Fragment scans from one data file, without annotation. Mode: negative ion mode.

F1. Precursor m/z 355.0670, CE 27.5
(57.0333,12%)  (59.0125,8%)  (71.0126,6%)  (85.0283,100%)  (129.0183,8%)  (147.0295,7%)  (191.0190,22%)  (209.0297,29%)

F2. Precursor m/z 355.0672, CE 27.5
(57.0332,13%)  (71.0126,12%)  (85.0283,100%)  (129.0182,8%)  (134.0366,28%)  (147.0291,8%)  (178.0266,8%)  (191.0192,27%)  (193.0503,30%)  (209.0299,71%)

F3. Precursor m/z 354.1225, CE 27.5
(59.0125,100%)  (70.9203,37%)  (215.9125,10%)  (323.1867,13%)

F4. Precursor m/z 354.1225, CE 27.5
(59.0125,100%)  (183.0115,4%)

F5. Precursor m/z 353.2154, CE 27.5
(183.0113,12%)  (197.0271,47%)  (198.0345,6%)  (230.0251,4%)  (353.2153,100%)

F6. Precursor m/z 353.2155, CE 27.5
(183.0114,11%)  (184.0187,1%)  (197.0271,32%)  (198.0347,6%)  (211.0425,1%)  (230.0253,3%)  (353.2154,100%)

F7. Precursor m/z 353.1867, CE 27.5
(59.0124,4%)  (191.0554,4%)  (195.1385,13%)  (277.2159,10%)  (295.2277,54%)  (296.2295,2%)  (317.2069,3%)  (353.1862,100%)

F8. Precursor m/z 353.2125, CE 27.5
(96.9589,5%)  (98.9547,2%)  (163.1120,39%)  (177.0914,29%)  (183.0125,4%)  (191.0552,2%)  (197.0271,19%)  (198.0343,2%)  (230.0253,4%)  (353.2141,100%)

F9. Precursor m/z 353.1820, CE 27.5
(59.0125,100%)  (71.0125,5%)  (157.0861,4%)  (293.1607,10%)

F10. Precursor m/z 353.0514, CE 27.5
(72.9918,8%)  (73.0282,5%)  (85.0283,23%)  (111.0076,100%)  (117.0183,6%)  (129.0183,8%)  (135.0443,4%)  (154.9977,16%)  (173.0083,40%)  (191.0190,42%)

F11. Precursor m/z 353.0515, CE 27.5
(72.9918,7%)  (73.0281,6%)  (85.0282,25%)  (111.0076,100%)  (117.0181,8%)  (129.0184,9%)  (135.0439,5%)  (154.9975,18%)  (173.0083,42%)  (191.0190,46%)

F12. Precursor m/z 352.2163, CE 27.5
(79.9561,13%)  (95.9511,6%)  (96.9589,98%)  (152.0013,5%)  (352.2161,100%)

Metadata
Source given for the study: Cucurbita moschata
Instrument: Q Exactive
Data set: Reference metabolome of Cucurbita moschata, several tissues, redundant spectra removed
